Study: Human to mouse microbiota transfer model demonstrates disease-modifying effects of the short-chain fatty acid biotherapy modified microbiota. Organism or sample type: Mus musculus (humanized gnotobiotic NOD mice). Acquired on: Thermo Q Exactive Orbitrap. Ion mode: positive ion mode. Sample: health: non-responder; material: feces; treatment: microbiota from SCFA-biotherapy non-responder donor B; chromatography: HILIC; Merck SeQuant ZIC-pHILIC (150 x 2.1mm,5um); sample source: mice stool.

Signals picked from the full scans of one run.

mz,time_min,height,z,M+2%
206.0830,5.19,1.7e6,-,-
362.1609,5.19,1.5e6,-,-
357.3004,5.19,1.4e6,-,-
314.1733,5.19,1.3e6,-,-
298.1643,5.19,1.3e6,-,-
421.1667,5.19,1.2e6,-,-
432.1658,5.20,2.9e6,-,-
237.1239,5.20,1.7e6,-,-
377.1711,5.22,5.7e6,-,-
353.1712,5.22,3.3e6,-,-
339.1556,5.22,2.4e6,-,-
309.1578,5.22,1.8e6,-,-
411.1775,5.22,1.4e6,-,-
285.1457,5.22,1.4e6,-,-
302.1030,5.22,1.3e6,-,-
424.3662,5.22,1.3e6,-,-
332.1496,5.22,1.3e6,-,-
328.1748,5.22,1.2e6,-,-
348.1086,5.22,1.2e6,-,-
269.1751,5.23,4.8e6,-,-
226.1078,5.23,4.0e6,-,-
279.1348,5.23,3.6e6,-,-
300.1576,5.23,1.4e6,-,-
210.1130,5.25,4.2e6,-,-
324.1581,5.25,3.9e6,-,-
323.1606,5.25,3.1e6,-,-
327.1554,5.25,2.7e6,-,-
273.1238,5.25,2.0e6,-,-
367.1515,5.25,2.0e6,-,-
240.0692,5.25,1.7e6,-,-
254.1141,5.25,1.6e6,-,-
406.1502,5.25,1.6e6,-,-
254.0745,5.25,1.5e6,-,-
404.1337,5.25,1.4e6,-,-
276.1811,5.25,1.4e6,-,-
158.1543,5.25,1.3e6,-,-
302.1598,5.25,1.3e6,-,-
279.2324,5.25,1.2e6,-,-
373.1750,5.25,1.2e6,-,-
390.1552,5.26,1.6e6,-,-
224.1285,5.26,1.6e6,-,-
375.1557,5.26,1.5e6,-,-
273.1820,5.26,1.4e6,-,-
295.1660,5.28,3.8e6,-,-
188.1287,5.28,2.9e6,-,-
304.2124,5.28,1.3e6,-,-
379.1520,5.29,1.7e6,-,-
310.1644,5.31,1.8e6,-,-
265.0974,5.31,1.6e6,-,-
440.1952,5.31,1.3e6,-,-
300.2901,5.31,1.2e6,-,-
195.1232,5.32,4.6e6,-,-
423.3627,5.32,3.5e6,-,-
473.3629,5.32,2.0e6,-,-
315.1559,5.32,1.4e6,-,-
301.1767,5.34,1.6e6,-,-
312.1587,5.34,1.3e6,-,-
266.1390,5.36,1.8e6,-,-
455.2965,5.36,1.3e6,-,-
398.1819,5.36,1.2e6,-,-
283.1292,5.37,1.9e6,-,-
133.1014,5.37,1.5e6,-,-
421.2076,5.40,1.9e6,-,-
283.1659,5.40,1.6e6,-,-
435.1798,5.40,1.4e6,-,-
193.1229,5.43,5.6e6,1,-
271.1906,5.43,3.0e6,-,-
171.1132,5.43,2.5e6,-,-
284.1258,5.43,1.2e6,-,-
238.0714,5.46,5.3e6,-,-
235.1697,5.46,4.6e6,-,-
223.1697,5.46,3.2e6,-,-
458.3717,5.46,2.8e6,-,-
471.3481,5.46,1.4e6,-,-
246.1704,5.48,4.5e6,-,-
332.1502,5.48,1.2e6,-,-
121.0650,5.49,2.1e6,-,-
441.2807,5.49,1.8e6,-,-
625.4506,5.52,2.3e6,-,-
343.1574,5.52,1.3e6,-,-
393.1671,5.52,1.2e6,-,-
203.1395,5.54,4.8e6,-,-
236.1133,5.55,1.5e6,-,-
171.0656,5.55,1.5e6,-,-
443.3803,5.55,1.2e6,-,-
482.3301,5.57,3.2e6,-,-
212.1371,5.57,1.2e6,-,-
459.3830,5.60,2.2e6,-,-
316.1547,5.60,1.7e6,-,-
442.3767,5.61,5.9e6,-,-
455.3525,5.61,2.4e6,-,-
338.1741,5.61,1.3e6,-,-
271.1057,5.61,1.2e6,-,-
624.4475,5.63,5.5e6,-,-
439.3576,5.63,3.6e6,1,-
285.0760,5.63,1.9e6,-,-
216.1235,5.64,3.0e6,-,-
290.1135,5.64,1.3e6,-,-
246.0977,5.66,1.2e6,-,-
483.3331,5.67,1.2e6,-,-
104.0707,5.73,1.3e6,-,-
424.3065,5.76,1.4e6,-,-
312.1581,5.76,1.2e6,-,-
321.1447,5.79,2.3e6,-,-
290.1382,5.79,1.2e6,-,-
342.1186,5.79,1.2e6,-,-
385.2138,5.81,2.7e6,-,-
245.1864,5.81,2.3e6,-,-
265.1552,5.81,1.4e6,-,-
318.1342,5.82,1.2e6,-,-
262.1653,5.85,3.1e6,-,-
301.0710,5.85,2.0e6,-,-
272.1492,5.85,1.2e6,-,-
431.2184,5.87,5.5e6,1,-
460.2549,5.87,1.4e6,-,-
362.2541,5.88,2.0e6,-,-
381.1669,5.88,1.8e6,-,-
222.0767,5.90,2.8e6,-,-
498.3254,5.90,2.1e6,-,-
340.2597,5.90,1.3e6,-,-
251.1029,5.90,1.3e6,-,-
394.1493,5.91,2.5e6,-,-
239.1497,5.91,2.3e6,-,-
144.1022,5.91,2.3e6,-,-
414.1561,5.91,1.4e6,-,-
256.1762,5.91,1.3e6,-,-
404.1722,5.91,1.2e6,-,-
227.1285,5.93,1.8e6,-,-
273.1237,5.93,1.6e6,-,-
425.1933,5.93,1.4e6,-,-
450.1763,5.94,5.0e6,-,-
366.1536,5.94,2.9e6,-,-
325.1544,5.94,2.5e6,-,-
422.1822,5.94,2.0e6,-,-
420.1661,5.94,2.0e6,-,-
435.1804,5.94,1.4e6,-,-
324.1077,5.94,1.3e6,-,-
410.1449,5.94,1.2e6,-,-
375.1553,5.94,1.2e6,-,-
357.1664,5.94,1.2e6,-,-
348.1440,5.96,2.0e6,-,-
241.0704,5.97,3.7e6,-,-
276.0871,5.97,1.5e6,-,-
355.1514,5.97,1.4e6,-,-
302.1601,5.97,1.2e6,-,-
306.1337,5.99,4.8e6,-,-
294.1324,5.99,3.5e6,-,-
308.1487,5.99,3.0e6,-,-
252.0870,5.99,2.9e6,-,-
352.1749,5.99,2.8e6,-,-
282.0970,5.99,2.4e6,-,-
304.1392,5.99,2.2e6,-,-
337.1403,5.99,2.1e6,-,-
344.1331,5.99,1.7e6,-,-
204.1235,5.99,1.6e6,-,-
148.0972,5.99,1.5e6,-,-
285.0966,5.99,1.4e6,-,-
452.1914,5.99,1.3e6,-,-
345.1451,5.99,1.3e6,-,-
426.1754,5.99,1.2e6,-,-
273.0742,6.00,4.4e6,-,-
325.0920,6.00,3.9e6,1,-
362.1235,6.00,3.7e6,-,-
130.0865,6.00,3.1e6,-,-
265.1184,6.00,2.8e6,-,-
198.0768,6.00,2.3e6,-,-
208.0974,6.00,2.3e6,-,-
304.1189,6.00,2.0e6,-,-
226.1190,6.00,2.0e6,-,-
234.0767,6.00,1.8e6,-,-
378.1185,6.00,1.8e6,-,-
303.1344,6.00,1.7e6,-,-
254.1387,6.00,1.7e6,-,-
253.1185,6.00,1.6e6,-,-
372.1653,6.00,1.5e6,-,-
319.1283,6.00,1.4e6,-,-
338.1220,6.02,5.6e6,-,-
351.1544,6.02,4.9e6,-,-
231.1707,6.02,4.5e6,-,-
364.1384,6.02,4.2e6,-,-
336.1434,6.02,3.6e6,-,-
267.1343,6.02,3.4e6,-,-
350.1221,6.02,3.4e6,-,-
292.1178,6.02,3.4e6,-,-
228.1234,6.02,2.4e6,-,-
237.0761,6.02,1.9e6,-,-
262.1295,6.02,1.9e6,-,-
361.1404,6.02,1.8e6,-,-
257.1501,6.02,1.7e6,-,-
396.1289,6.02,1.7e6,-,-
284.1488,6.02,1.6e6,-,-
405.1672,6.02,1.4e6,-,-
227.0920,6.02,1.3e6,-,-
402.2856,6.02,1.2e6,-,-
323.1262,6.02,1.2e6,-,-
320.1116,6.04,3.2e6,-,-
210.0766,6.04,2.9e6,-,-
270.1337,6.04,2.6e6,-,-
328.1384,6.04,2.5e6,-,-
334.1276,6.04,2.4e6,-,-
222.1130,6.04,2.4e6,-,-
232.1185,6.04,2.3e6,-,-
363.1554,6.04,2.2e6,-,-
283.1284,6.04,1.9e6,-,-
310.0913,6.04,1.8e6,-,-
356.1340,6.04,1.7e6,-,-
198.1131,6.04,1.7e6,-,-
322.1268,6.05,4.5e6,-,-
355.1868,6.05,3.6e6,-,-
236.0924,6.05,3.6e6,-,-
368.1699,6.05,2.6e6,-,-
232.0976,6.05,2.4e6,-,-
396.1654,6.05,2.2e6,-,-
451.1792,6.05,2.1e6,-,-
264.1231,6.05,2.0e6,-,-
468.1867,6.05,1.9e6,-,-
302.1233,6.05,1.8e6,-,-
302.1029,6.05,1.6e6,-,-
246.0977,6.05,1.4e6,-,-
412.1607,6.05,1.4e6,-,-
347.1605,6.05,1.4e6,-,-
276.1227,6.05,1.3e6,-,-
225.1236,6.07,4.3e6,-,-
196.0974,6.07,3.7e6,-,-
184.0974,6.07,2.6e6,-,-
296.1480,6.07,2.5e6,-,-
380.1710,6.07,2.5e6,-,-
240.0692,6.07,2.4e6,-,-
116.0708,6.07,2.4e6,-,-
233.1500,6.07,2.3e6,-,-
332.1132,6.07,2.0e6,-,-
305.1499,6.07,1.8e6,-,-
166.0867,6.07,1.7e6,-,-
246.1237,6.07,1.7e6,-,-
418.2059,6.07,1.6e6,-,-
353.1422,6.07,1.6e6,-,-
362.1436,6.07,1.4e6,-,-
231.0867,6.07,1.4e6,-,-
409.1652,6.07,1.3e6,-,-
438.1764,6.07,1.3e6,-,-
231.1346,6.07,1.2e6,-,-
248.1135,6.07,1.2e6,-,-
256.1182,6.08,4.9e6,-,-
214.1080,6.08,3.3e6,-,-
308.1121,6.08,2.9e6,-,-
269.1132,6.08,2.9e6,-,-
316.1390,6.08,2.8e6,-,-
242.1136,6.08,2.8e6,-,-
408.1653,6.08,2.7e6,-,-
369.1666,6.08,2.1e6,-,-
254.1505,6.08,1.9e6,-,-
314.1600,6.08,1.9e6,-,-
365.1434,6.08,1.9e6,-,-
392.1341,6.08,1.7e6,-,-
346.1491,6.08,1.7e6,-,-
313.1399,6.08,1.6e6,-,-
277.1186,6.08,1.6e6,-,-
276.1083,6.08,1.4e6,-,-
298.1463,6.08,1.4e6,-,-
301.1403,6.08,1.3e6,-,-
360.1074,6.08,1.3e6,-,-
397.1674,6.08,1.2e6,-,-
310.1282,6.10,5.9e6,-,-
309.0863,6.10,5.1e6,-,-
266.1025,6.10,4.2e6,-,-
296.1129,6.10,4.0e6,-,-
298.1278,6.10,3.7e6,-,-
397.1135,6.10,3.6e6,1,-
354.1543,6.10,3.5e6,-,-
201.0764,6.10,2.7e6,-,-
327.1077,6.10,2.3e6,-,-
218.0928,6.10,1.8e6,-,-
346.1285,6.10,1.8e6,-,-
344.1701,6.10,1.7e6,-,-
228.0870,6.10,1.7e6,-,-
258.0975,6.10,1.6e6,-,-
398.1816,6.10,1.4e6,-,-
393.1676,6.10,1.4e6,-,-
556.2989,6.10,1.3e6,-,-
305.1136,6.10,1.3e6,-,-
240.1236,6.11,4.6e6,-,-
281.1500,6.11,4.2e6,-,-
242.1026,6.11,3.5e6,-,-
239.1394,6.11,3.2e6,-,-
190.1079,6.11,2.6e6,-,-
271.1296,6.11,2.4e6,-,-
378.1549,6.11,2.4e6,-,-
274.1292,6.11,2.1e6,-,-
186.1130,6.11,2.0e6,-,-
183.0656,6.11,2.0e6,-,-
358.1495,6.11,1.7e6,-,-
379.1024,6.11,1.7e6,-,-
318.1544,6.11,1.3e6,-,-
276.1450,6.11,1.3e6,-,-
339.1264,6.11,1.3e6,-,-
257.1021,6.11,1.3e6,-,-
367.1008,6.11,1.2e6,-,-
223.1079,6.11,1.2e6,-,-
280.1175,6.13,4.0e6,-,-
284.1123,6.13,3.0e6,-,-
326.1230,6.13,2.9e6,-,-
345.1181,6.13,2.5e6,-,-
338.1607,6.13,2.4e6,-,-
295.1290,6.13,2.2e6,-,-
140.0709,6.13,2.2e6,-,-
356.1702,6.13,2.1e6,-,-
368.1335,6.13,2.0e6,-,-
111.0443,6.13,1.8e6,-,-
229.1184,6.13,1.5e6,-,-
281.1141,6.13,1.3e6,-,-
196.0610,6.13,1.3e6,-,-
282.1329,6.14,3.8e6,-,-
300.1434,6.14,2.9e6,-,-
194.0818,6.14,2.2e6,-,-
384.1654,6.14,1.6e6,-,-
168.1234,6.14,1.5e6,-,-
374.1436,6.14,1.3e6,-,-
281.0917,6.16,3.6e6,-,-
258.1339,6.16,3.4e6,-,-
170.0816,6.16,2.6e6,-,-
202.1079,6.16,2.0e6,-,-
152.0709,6.16,1.7e6,-,-
262.1074,6.16,1.4e6,-,-
293.1136,6.16,1.2e6,-,-
307.1519,6.16,1.2e6,-,-
283.1418,6.17,3.3e6,-,-
314.1229,6.17,2.6e6,-,-
400.1598,6.17,1.6e6,-,-
232.1082,6.17,1.3e6,-,-
238.1081,6.19,3.2e6,-,-
263.1028,6.19,1.9e6,-,-
250.1077,6.19,1.7e6,-,-
199.0607,6.19,1.7e6,-,-
291.1339,6.19,1.2e6,-,-
424.1603,6.19,1.2e6,-,-
278.1017,6.20,2.4e6,-,-
286.1413,6.20,1.4e6,-,-
234.1339,6.20,1.2e6,-,-
326.1589,6.22,5.8e6,-,-
230.1028,6.22,5.5e6,-,-
383.1537,6.22,2.5e6,-,-
309.1442,6.22,2.1e6,-,-
240.0871,6.22,2.0e6,-,-
241.1184,6.22,1.7e6,-,-
306.0974,6.22,1.7e6,-,-
128.0425,6.22,1.2e6,-,-
370.1493,6.23,3.7e6,-,-
211.1081,6.23,2.5e6,-,-
260.1132,6.23,2.2e6,-,-
360.1653,6.23,2.1e6,-,-
398.1447,6.23,1.7e6,-,-
207.0658,6.23,1.7e6,-,-
307.1293,6.23,1.5e6,-,-
264.0868,6.23,1.5e6,-,-
270.0976,6.25,5.1e6,-,-
294.0971,6.25,4.6e6,-,-
235.0605,6.25,3.3e6,-,-
252.1232,6.25,2.8e6,-,-
224.0921,6.25,2.5e6,-,-
286.1278,6.25,2.4e6,-,-
330.1546,6.25,2.0e6,-,-
255.0657,6.25,1.8e6,-,-
214.1184,6.25,1.3e6,-,-
100.0828,6.25,1.3e6,-,-
260.1278,6.25,1.3e6,-,-
130.1593,6.25,1.2e6,-,-
248.1034,6.25,1.2e6,-,-
200.0923,6.26,3.6e6,-,-
186.0766,6.26,3.3e6,-,-
271.1123,6.26,2.5e6,-,-
110.0601,6.26,1.4e6,-,-
300.1078,6.26,1.4e6,-,-
248.0921,6.28,5.4e6,-,-
417.2027,6.28,4.5e6,-,-
268.1178,6.28,4.3e6,-,-
340.1383,6.28,3.5e6,-,-
312.1429,6.28,3.1e6,-,-
192.0691,6.28,1.9e6,-,-
199.1447,6.29,4.4e6,-,-
174.1129,6.29,4.3e6,-,-
309.0376,6.29,3.9e6,-,-
174.0766,6.29,3.2e6,-,-
188.0923,6.29,2.3e6,-,-
165.0549,6.29,1.9e6,-,-
168.0659,6.29,1.4e6,-,-
211.0605,6.29,1.2e6,-,-
228.1598,6.29,1.2e6,-,-
151.0968,6.31,2.8e6,-,-
172.0973,6.31,2.7e6,-,-
129.0548,6.31,1.8e6,-,-
181.0500,6.31,1.4e6,-,-
227.1029,6.32,5.5e6,-,-
244.1185,6.32,3.3e6,-,-
255.1340,6.32,2.1e6,-,-
313.1116,6.32,1.5e6,-,-
141.1137,6.32,1.4e6,-,-
176.0921,6.34,1.3e6,-,-
329.1351,6.34,1.3e6,-,-
271.1294,6.35,2.5e6,-,-
199.1083,6.35,1.4e6,-,-
